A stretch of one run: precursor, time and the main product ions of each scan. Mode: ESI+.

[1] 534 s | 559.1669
high, above 25% of base peak at m/z 156.8714 216.9278 218.0786 220.9336 226.9459 253.1093 277.1284 281.2024 288.9199 292.8902 333.1530 348.3043 356.9153 357.9054 393.0047 393.8575 397.6707 398.7631 405.8294 409.9983 426.8990 459.8743 483.4930 483.8257 492.8736 524.2872 529.2347 557.3307.

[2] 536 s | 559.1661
high, above 25% of base peak at m/z 179.1050 195.0969 206.1132 214.1485 219.1731 226.9543 252.1378 258.9052 268.9605 288.9173 307.1451 356.9003 396.2585 404.9513 424.9009 446.9891 447.1070 449.3151 454.7828 463.8563 474.9348 485.2403 497.1865 516.7663 519.2352 519.3260 556.2244 557.3442.

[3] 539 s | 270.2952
high, above 25% of base peak at m/z 91.9071 122.0544 135.8533 140.0991 156.0875 158.9618 163.1485 178.8287 197.0207 197.1101 199.1020 202.8890 203.1386 210.9457 213.1253 223.2118 248.1219 248.8718 254.8642 256.8669 265.7536 268.0983.

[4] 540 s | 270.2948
high, above 25% of base peak at m/z 122.9837 128.9503 140.9835 141.9803 153.0531 158.9599 159.1507 181.1567 191.1773 202.0500 203.1039 208.0898 209.8652 224.1399 229.2133 231.9093 234.1639 255.1685 256.0564 268.2044.

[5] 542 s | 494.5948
high, above 25% of base peak at m/z 90.9740 109.0686 156.9882 158.9621 219.1434 226.9453 234.8981 279.1660 288.9183 314.8387 324.1672 328.1141 356.9035 367.2554 378.2411 419.8209 420.2819 430.8225 446.8412 450.2094 452.8148 457.1454 459.2458 460.2917 466.0102 491.5298 492.2910 492.5811.

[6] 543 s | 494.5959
high, above 25% of base peak at m/z 146.1202 226.9476 288.9236 452.1709 459.7929.
mid, 5-25% at m/z 121.0993 162.0971 165.0680 189.1215 224.9064 240.9189 242.9189 253.1503 341.3590 355.0865 360.1945 362.9348 373.2164 422.3991 431.1865 438.8501 443.1848 447.8567 451.9646 453.1731 467.8347 470.1852 492.2806.

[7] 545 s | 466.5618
high, above 25% of base peak at m/z 161.0871 165.1212 182.1085 200.9560 212.1517 214.2355 217.8339 233.1501 242.2840 265.2136 267.8653 287.0999 302.2800 325.2214 332.1245 353.1790 369.7149 373.8411 389.1851 390.4702 390.6590 398.3047 402.2152 407.2527 423.0159 430.7928 430.9126 451.3247.

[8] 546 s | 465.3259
high, above 25% of base peak at m/z 140.0606 157.0929 158.9645 229.0893 233.1563 251.0955 270.3209 281.1081 284.7945 284.8684 317.8901 327.1953 327.2493 329.1208 335.1555 353.1755 367.2240 382.8306 389.1893 397.0467 403.7739 409.2357 422.2182 422.2468 422.8237 426.5031 450.2008 463.2745.

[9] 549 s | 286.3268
high, above 25% of base peak at m/z 284.2910.
mid, 5-25% at m/z 194.9076 247.1433 267.1721 269.2878 276.1510.
low, below 5% at m/z 45.9703 85.9387 116.1049 127.1437 206.0015 219.0932 230.0937 263.0981 274.9417 275.1167.

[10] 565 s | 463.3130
high, above 25% of base peak at m/z 137.0942 147.1176 216.9154 242.2858 254.1387 255.1314 255.1806 268.8500 273.1490 353.1715 369.8336 389.2087 393.1928 396.7808 397.1377 407.2166 412.9120 417.2673 421.3513 426.8029 456.6855.

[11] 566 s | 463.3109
high, above 25% of base peak at m/z 129.8400 198.8568 206.1559 209.0007 214.2561 226.9495 255.2222 257.9579 322.7319 329.6954 335.7368 339.1519 345.2308 351.2295 362.9229 365.2206 373.2256 383.1892 392.2308 394.2241 401.2383 407.2247 408.2139 419.3114 425.2300 437.3829 449.7367 461.2679.

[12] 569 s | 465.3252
high, above 25% of base peak at m/z 463.2764.
mid, 5-25% at m/z 149.1280 158.9553 228.8086 242.2844 243.2746 253.1650 255.1360 267.2950 289.1536 353.1521 355.1711 373.8206 385.2417 398.9955 417.2706 419.7014 425.9842 428.2343 429.9619 431.2671 451.3534 456.5314 463.7646.
low, below 5% at m/z 193.1216 213.1643 303.9220 463.1687.

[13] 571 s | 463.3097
high, above 25% of base peak at m/z 128.9543 158.9567 161.9013 165.1159 186.2004 209.0749 242.2911 243.9334 245.1473 267.1357 278.2415 279.0589 279.8641 287.2816 298.1617 351.1987 353.8296 362.9143 376.1643 383.1998 385.2367 387.2746 425.2947 427.3699 428.2345 428.2633 446.3649 449.3430.

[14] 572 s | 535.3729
high, above 25% of base peak at m/z 90.9742 143.0472 173.1460 209.1306 270.9802 294.1451 362.9388 373.8457 392.7009 398.9146 411.8018 413.2774 425.3252 432.9161 437.1175 451.2670 453.7916 464.2896 465.3198 519.3804 527.8206 528.6029 532.3883 532.7296 533.2786 533.3287 533.4282 533.8343.

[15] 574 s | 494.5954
high, above 25% of base peak at m/z 158.9606 226.9482 288.9199 362.9213.
mid, 5-25% at m/z 133.1016 162.9015 173.7961 220.9362 228.0277 254.1396 294.9379 301.2092 356.9091 357.7548 358.3085 363.2385 381.2916 385.2323 441.2388 450.9584 451.2924 459.0296 460.1433 463.2740 474.4149 490.4947 490.5299 492.5533.

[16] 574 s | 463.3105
high, above 25% of base peak at m/z 182.9967 231.7943 244.9429 268.1465 285.1044 337.8599 347.1722 385.2315 403.8190 416.2367 420.1279 461.2498 461.3438.

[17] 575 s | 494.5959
high, above 25% of base peak at m/z 158.9662 226.9507 242.2806 288.9254 362.9251 489.8154.
mid, 5-25% at m/z 128.9370 179.8039 183.2015 200.9512 203.1098 230.9225 235.1796 258.1761 270.3181 285.3433 308.1721 316.2931 324.1182 352.8514 356.8145 373.2113 378.3508 394.2292 430.9162 472.7952 480.6963 491.1256.

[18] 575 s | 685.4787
high, above 25% of base peak at m/z 136.0480 158.9576 186.0956 212.1033 255.0862 261.1075 263.1277 277.2744 288.9218 307.1631 310.1916 315.1542 318.1791 323.1549 346.7980 347.2838 394.9291 442.2097 485.3070 529.2351 565.3936 605.3837 614.7492 619.8033 633.4055 641.4057 651.5629 669.4310.

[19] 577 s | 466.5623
high, above 25% of base peak at m/z 267.0978 279.1399 394.9641 408.2053 409.2095 410.2068 411.2180 447.9957 463.2827 464.2830 464.3650.
mid, 5-25% at m/z 69.8810 105.0672 187.0904 226.9521 243.2882 264.1878 264.9324 339.9263 362.9500 367.8239 369.7083 392.7243 445.3875 450.1512 452.7733 463.9894 464.5212.

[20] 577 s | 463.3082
high, above 25% of base peak at m/z 133.9801 140.8937 144.0082 242.2797 255.0668 259.1296 259.2065 295.0606 310.1560 363.9442 395.7596 408.1995 409.2104 410.2180 421.4342 460.7871.
mid, 5-25% at m/z 458.1256.

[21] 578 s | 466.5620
high, above 25% of base peak at m/z 226.9491 288.9195 408.2005 409.2091 411.2021 463.2806.
mid, 5-25% at m/z 161.0005 165.1308 227.9569 232.8848 238.9195 268.0760 269.9303 302.1023 305.1754 305.9930 309.8771 316.1913 332.8209 395.0445 406.3278 407.2431 410.2085 426.1312 460.4558 461.1908 463.2020 464.2708.

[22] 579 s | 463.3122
high, above 25% of base peak at m/z 97.0992 150.9905 198.9035 242.2786 270.3080 315.1269 326.8698 352.7961 365.1920 408.1921 409.2105 421.2393 447.0032 461.1908 461.3550 461.4216.

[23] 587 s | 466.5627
high, above 25% of base peak at m/z 135.0562 161.8948 182.8327 240.2650 242.2743 269.9851 307.8545 330.9411 330.9954 331.4120 332.3657 341.6945 401.9299 408.2074 441.1852 463.3219 464.3772.

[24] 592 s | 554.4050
high, above 25% of base peak at m/z 113.0989 121.0667 133.0972 135.1187 179.0069 199.0962 216.9282 231.1557 232.1251 247.1256 290.1549 320.1886 349.2714 351.1860 352.9003 354.8923 413.2498 415.2997 417.2369 420.9221 492.5545 508.5474 515.2892 527.9861 536.3937 537.9946 551.8892 552.3916.

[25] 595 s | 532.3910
high, above 25% of base peak at m/z 174.1583 206.0761 226.9506 236.9346 259.0623 264.1845 276.1548 301.8311 358.2667 380.8710 398.9293 405.0956 419.3487 428.2363 448.8766 463.2530 463.7836 465.3003 466.2957 476.4326 493.3240 505.7222 508.4167 521.3754 521.8712 529.4357 529.8801 530.1367.

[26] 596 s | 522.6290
high, above 25% of base peak at m/z 184.8831 202.9541 363.1936 388.8492 392.7845 441.3107 449.3503 463.2620 517.7593 519.3276 519.8902 520.5167 520.5895.

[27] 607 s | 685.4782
high, above 25% of base peak at m/z 153.0679 158.9558 174.9763 177.0837 193.0783 226.9473 234.8834 261.1458 263.1181 320.1773 335.1978 442.3222 474.4018 496.2775 514.8094 519.0452 550.7414 551.5405 553.3463 597.3535 618.4852 641.9798 642.8525 683.4210.

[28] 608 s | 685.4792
high, above 25% of base peak at m/z 200.9509 226.9483 227.9494 284.8119 403.1670 614.8667 638.7055 648.4308 650.9117 683.4210 683.5789.
mid, 5-25% at m/z 230.9191 242.9286 254.8793 362.9328 381.2052 386.2431 447.9182 466.2431 497.2870 510.8785 552.8218 570.8534 591.2828 605.7599 618.9058 652.4361 683.9692.

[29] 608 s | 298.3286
high, above 25% of base peak at m/z 134.8732 158.9649 184.8840 197.1150 240.8174 296.2413.

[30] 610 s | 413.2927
high, above 25% of base peak at m/z 226.9436 410.4689 411.4737.
mid, 5-25% at m/z 131.0882 133.1450 141.0117 171.0072 184.8914 208.9547 212.9036 226.9645 252.8790 280.8982 301.1413 302.1375 321.6923 344.1556 357.7918 371.1579 372.1565 373.2334 375.2126 388.8403 397.2296 407.3499 410.2152 411.3011 411.3405.

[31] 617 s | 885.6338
high, above 25% of base peak at m/z 413.2656 494.5652 495.3001 495.5697 496.3027.
mid, 5-25% at m/z 226.9482 301.1336 362.9284 414.2700 496.5774 497.3054 498.9048.
low, below 5% at m/z 158.9628 591.2571.

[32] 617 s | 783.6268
high, above 25% of base peak at m/z 393.2960 394.2973 413.2663.
mid, 5-25% at m/z 122.0936 142.0783 171.0110 226.9515 238.9117 301.1290 301.1522 306.9018 310.1578 385.1582 414.2734 430.9120 514.8662 780.5824 781.6849.
low, below 5% at m/z 282.1692 383.6947 393.3539 395.3033 396.3243 501.8428 541.9000 555.3127 578.3667 744.8817.

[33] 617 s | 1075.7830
high, above 25% of base peak at m/z 413.2649 685.4376 686.4423.
mid, 5-25% at m/z 226.9485 294.9372 414.2668 415.2787 687.4458.
low, below 5% at m/z 153.1253 285.0218 455.2102 550.7910.

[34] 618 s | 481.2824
high, above 25% of base peak at m/z 413.2662 414.2718.
mid, 5-25% at m/z 125.0077 172.1109 201.0502 228.2627 242.2810 346.9987 376.9241 412.7687 415.2108 415.2700 441.3109.
low, below 5% at m/z 413.3350 413.7641 442.2881 479.1839.

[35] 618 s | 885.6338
high, above 25% of base peak at m/z 494.5647 495.3006 495.5654.
mid, 5-25% at m/z 158.9628 226.9428 362.9227 413.2662 414.2703 488.8704 496.3062 496.5797.
low, below 5% at m/z 217.1013 466.5583 493.6837 495.2540 508.7991 534.2250 819.5046 879.4340.

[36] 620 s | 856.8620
high, above 25% of base peak at m/z 466.5290 467.5323.
mid, 5-25% at m/z 136.0520 158.9605 211.1815 226.9505 247.1650 270.1603 294.9366 329.2444 359.1176 362.9754 387.1810 399.1989 413.2581 429.2654 430.9132 441.2873 452.3768 463.3194 465.2537 469.5440 495.5640 605.8953 650.7473 720.8436 764.6539 853.6259.

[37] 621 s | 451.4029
high, above 25% of base peak at m/z 413.2631.
mid, 5-25% at m/z 226.9571 298.1549 414.2686.
low, below 5% at m/z 179.0937 301.1457 348.0984 413.3277 414.2270 427.3989 449.1997.

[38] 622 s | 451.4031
high, above 25% of base peak at m/z 413.2612.
mid, 5-25% at m/z 266.0971 293.1494 338.8632 385.1526 391.0108 411.8586 414.2685 415.2952 431.3441.
low, below 5% at m/z 115.9938 204.1067 221.0872 317.8915 360.6825 436.4064.

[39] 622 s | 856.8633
high, above 25% of base peak at m/z 466.5354 467.5394.
mid, 5-25% at m/z 158.9617 207.1350 226.9483 227.9527 269.1057 321.3468 362.9288 411.8909 413.2632 414.2610 461.3996 465.2256 468.5128 468.5419 474.3718 524.8527 581.2734 592.3004 624.8448 634.8688 636.3342 650.8668 651.8727 652.7928 792.4814 854.5536.

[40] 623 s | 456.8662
high, above 25% of base peak at m/z 413.2668 414.2692.
mid, 5-25% at m/z 122.1267 184.8881 252.8783 276.9629 279.8956 301.1358 321.8644 360.3120 382.2323 385.1409 413.8403 415.2758 418.3023 438.0921.
low, below 5% at m/z 189.0150 455.3568.

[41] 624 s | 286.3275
high, above 25% of base peak at m/z 284.2930.
mid, 5-25% at m/z 278.0965.
low, below 5% at m/z 158.9548 174.0007 193.8145 202.8599 206.9640 214.2214 219.9904 220.9359 241.1444 248.1304 284.0363 284.2275.

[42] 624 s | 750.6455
high, above 25% of base peak at m/z 226.9443 301.1401 413.2625.
mid, 5-25% at m/z 158.9598 166.0770 185.9839 186.7773 321.8210 362.9355 362.9649 393.3002 414.2650 415.2691 430.9094 498.9144 504.7377 515.8888 606.7349 640.6132 685.4219 685.6722 702.8638 709.3744 709.3923 711.3773 711.4439 746.8455 747.6937.

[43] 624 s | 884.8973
high, above 25% of base peak at m/z 494.5643 495.5654.
mid, 5-25% at m/z 127.1371 165.1242 185.8916 190.0587 226.9522 230.0880 268.9746 286.8038 301.1536 362.9194 429.2417 466.5281 468.3167 473.0929 494.9698 496.2873 496.5692 498.4299 503.2453 541.3408 559.2215 591.3019 598.8522 731.8101 818.6984 841.3147.

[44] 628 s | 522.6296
high, above 25% of base peak at m/z 184.8822 226.9487 252.8698 270.3122 317.8905 318.8743 320.8623 321.8548 386.8557 388.8457 413.1065 413.2601 456.8366 510.4728 520.5877 520.8051.
mid, 5-25% at m/z 152.0252 185.8886 216.9183 242.9278 320.9428 330.8456 414.2701 454.8289 488.8373 491.9580 505.9855 518.1285.

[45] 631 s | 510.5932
high, above 25% of base peak at m/z 508.5794.
mid, 5-25% at m/z 158.9662 162.9337 184.8880 187.1494 189.8165 226.9482 240.2694 242.8805 242.9177 254.2800 256.2911 268.2950 270.3103 277.3125 282.3118 306.8998 308.8864 316.7904 330.8373 380.7799 395.3341 413.2578 426.1444 442.1525 442.8613 504.2304 507.2749.

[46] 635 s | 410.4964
high, above 25% of base peak at m/z 162.9346 189.0110 242.9284 254.2729 272.9724 301.1435 302.1496 311.1561 325.7720 334.7644 361.9952 370.1832 381.8781 391.8061 408.2726 408.7458.

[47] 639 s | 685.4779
high, above 25% of base peak at m/z 158.9421 158.9596 159.0400 159.9348 182.8859 185.7802 226.9600 277.0649 283.0406 353.2094 362.9224 390.8445 403.2424 413.2832 429.2331 430.9008 460.2960 466.5262 472.3958 485.3889 492.2365 518.8130 543.3383 546.9586 601.9293 619.7322 682.7120 683.6560.

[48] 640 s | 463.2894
high, above 25% of base peak at m/z 134.0954 158.9666 192.8653 212.2421 226.9481 242.2759 270.3181 295.9331 336.9127 409.2084 412.2742 460.2838 461.0357 461.7797.

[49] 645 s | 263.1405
high, above 25% of base peak at m/z 261.1318.
mid, 5-25% at m/z 149.0636 182.0881 199.8892 221.1794 223.8099 233.8875 237.8923 239.8581 244.0160 245.2738 246.9694.
low, below 5% at m/z 242.8656.

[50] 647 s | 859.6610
high, above 25% of base peak at m/z 441.2967 442.2978.
mid, 5-25% at m/z 158.9673 160.9816 196.1022 226.9498 228.9515 263.1280 300.8882 316.1656 378.9240 388.8451 404.8719 439.2809 440.2903 442.4021 466.5337 521.5701 524.8482 578.8094 583.8918 590.4321 732.7325 737.1681 749.7900 794.7805 822.0351 845.3972.

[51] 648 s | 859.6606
high, above 25% of base peak at m/z 441.2963 442.2988.
mid, 5-25% at m/z 79.9789 226.9492 246.1156 312.8508 315.1480 430.9059 437.1717 439.2834 439.5096 441.3706 443.3048 456.8381 466.5272 494.5587 498.3773 522.6191 524.8279 728.8526 751.5478.
low, below 5% at m/z 273.1401 388.8362 441.2138 457.8534 596.7993 679.4174 771.2153.

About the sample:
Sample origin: Cyanobacteria
Instrument: maXis
Study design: A library of chromatographic fractions from cyanobacteria collections was profiled by LC-MS/MS for molecular networking and natural product discovery. Runs are plate-well fractions plus DMSO and solvent blanks; no treatment comparison is designed.
Preparation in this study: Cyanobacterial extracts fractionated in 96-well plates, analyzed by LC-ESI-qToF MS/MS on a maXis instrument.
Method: LC-ESI-qToF MS/MS, maXis
Title: Cyanobacteria
Accession: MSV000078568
